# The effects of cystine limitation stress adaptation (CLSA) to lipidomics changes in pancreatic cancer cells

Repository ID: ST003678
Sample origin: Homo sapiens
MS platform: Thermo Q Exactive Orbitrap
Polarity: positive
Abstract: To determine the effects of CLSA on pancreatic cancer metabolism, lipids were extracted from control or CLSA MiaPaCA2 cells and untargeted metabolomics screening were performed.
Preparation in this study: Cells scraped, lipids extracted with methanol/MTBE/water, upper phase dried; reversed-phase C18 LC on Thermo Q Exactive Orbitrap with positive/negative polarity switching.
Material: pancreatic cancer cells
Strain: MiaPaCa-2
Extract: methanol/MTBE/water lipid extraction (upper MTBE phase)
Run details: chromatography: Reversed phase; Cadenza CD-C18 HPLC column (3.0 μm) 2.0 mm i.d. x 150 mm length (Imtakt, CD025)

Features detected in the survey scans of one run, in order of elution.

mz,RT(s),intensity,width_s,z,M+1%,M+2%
422.275,757,1.4e6,317,-,-,-
366.212,757,3.4e5,111,-,-,-
260.186,758,9.7e5,314,-,-,-
538.359,758,4.2e5,17,-,-,-
564.374,760,3.9e5,15,-,-,-
223.097,760,3.4e5,13,-,-,-
380.280,762,4.3e5,21,-,-,-
294.155,765,3.3e5,28,-,-,-
458.275,767,4.9e5,41,-,-,-
362.290,767,3.6e5,16,-,-,-
202.180,769,5.9e5,16,-,-,-
334.259,769,5.8e5,50,-,-,-
351.257,769,4.6e5,20,-,-,-
152.107,769,3.7e5,34,-,-,-
229.144,769,3.5e5,63,-,-,-
478.389,772,4.6e6,63,1,39,-
326.342,772,1.6e6,11,-,-,-
427.462,772,9.0e5,9,-,-,-
504.317,772,8.3e5,106,-,-,-
393.268,772,6.9e5,69,-,-,-
414.285,772,6.4e5,91,-,-,-
377.272,772,6.3e5,101,-,-,-
274.238,772,4.2e5,16,-,-,-
335.226,772,3.8e5,48,-,-,-
504.354,774,1.0e6,293,-,-,-
474.307,774,1.0e6,288,-,-,-
181.122,774,4.8e5,48,-,-,-
332.280,774,4.1e5,9,-,-,-
458.421,774,3.6e5,36,-,-,-
530.333,774,3.3e5,46,-,-,-
506.296,776,6.0e5,69,-,-,-
227.128,776,5.3e5,118,-,-,-
560.379,776,4.0e5,26,-,-,-
400.306,776,3.8e5,18,-,-,-
416.374,778,4.5e5,27,-,-,-
428.265,778,3.5e5,32,-,-,-
195.138,778,3.4e5,25,-,-,-
400.233,778,3.3e5,22,-,-,-
158.190,781,5.0e6,102,-,-,-
388.342,781,1.2e6,18,-,-,-
472.437,781,7.4e5,17,-,-,-
472.327,781,4.5e5,31,-,-,-
371.316,781,4.3e5,12,-,-,-
387.257,781,4.2e5,11,-,-,-
444.405,781,3.4e5,18,-,-,-
360.238,784,3.1e6,319,-,-,-
446.312,784,3.0e6,320,-,-,-
288.217,784,2.3e6,322,-,-,-
300.181,784,6.0e5,102,-,-,-
303.236,784,4.3e5,35,-,-,-
494.411,784,4.2e5,39,-,-,-
405.304,784,4.1e5,19,-,-,-
538.323,784,4.0e5,15,-,-,-
235.169,784,3.9e5,43,-,-,-
430.244,784,3.8e5,20,-,-,-
423.279,784,3.4e5,72,-,-,-
416.265,785,1.1e6,317,-,-,-
595.481,785,4.2e5,10,-,-,-
305.215,785,4.0e5,34,-,-,-
321.210,785,3.6e5,52,-,-,-
418.368,788,2.3e6,10,-,-,-
502.462,788,1.3e6,10,1,32,-
500.468,788,3.9e5,29,-,-,-
437.294,788,3.8e5,23,-,-,-
170.089,788,3.6e5,33,-,-,-
437.258,788,3.6e5,34,-,-,-
262.129,788,3.5e5,10,-,-,-
334.222,789,1.8e6,319,-,-,-
493.409,789,1.7e6,69,-,-,-
290.196,789,1.6e6,319,1,12,-
217.107,789,9.4e5,105,-,-,-
314.196,789,7.4e5,128,-,-,-
319.231,789,4.3e5,18,-,-,-
202.144,789,3.8e5,30,-,-,-
590.354,789,3.4e5,10,-,-,-
548.307,789,3.3e5,23,-,-,-
237.170,791,4.4e5,33,-,-,-
464.250,791,3.6e5,18,-,-,-
371.400,794,5.2e6,9,1,20,-
506.421,794,4.9e6,66,1,38,-
385.415,794,3.8e6,9,1,37,-
764.544,794,1.3e6,13,1,42,-
370.379,794,1.0e6,9,-,-,-
430.317,794,1.0e6,99,-,-,-
327.008,794,8.0e5,46,-,-,-
482.260,794,4.2e5,46,-,-,-
422.326,794,3.8e5,34,-,-,-
748.549,796,2.1e6,9,1,32,-
493.321,796,7.4e5,36,-,-,-
546.328,796,3.9e5,43,-,-,-
270.207,796,3.9e5,23,-,-,-
508.276,796,3.8e5,23,-,-,-
172.170,796,3.8e5,49,-,-,-
390.249,798,2.9e6,319,-,-,-
348.238,798,2.8e6,319,-,-,-
372.275,798,1.7e6,319,-,-,-
419.284,798,1.6e6,140,-,-,-
316.248,798,1.2e6,319,-,-,-
375.257,798,8.1e5,91,-,-,-
790.560,798,7.5e5,39,-,-,-
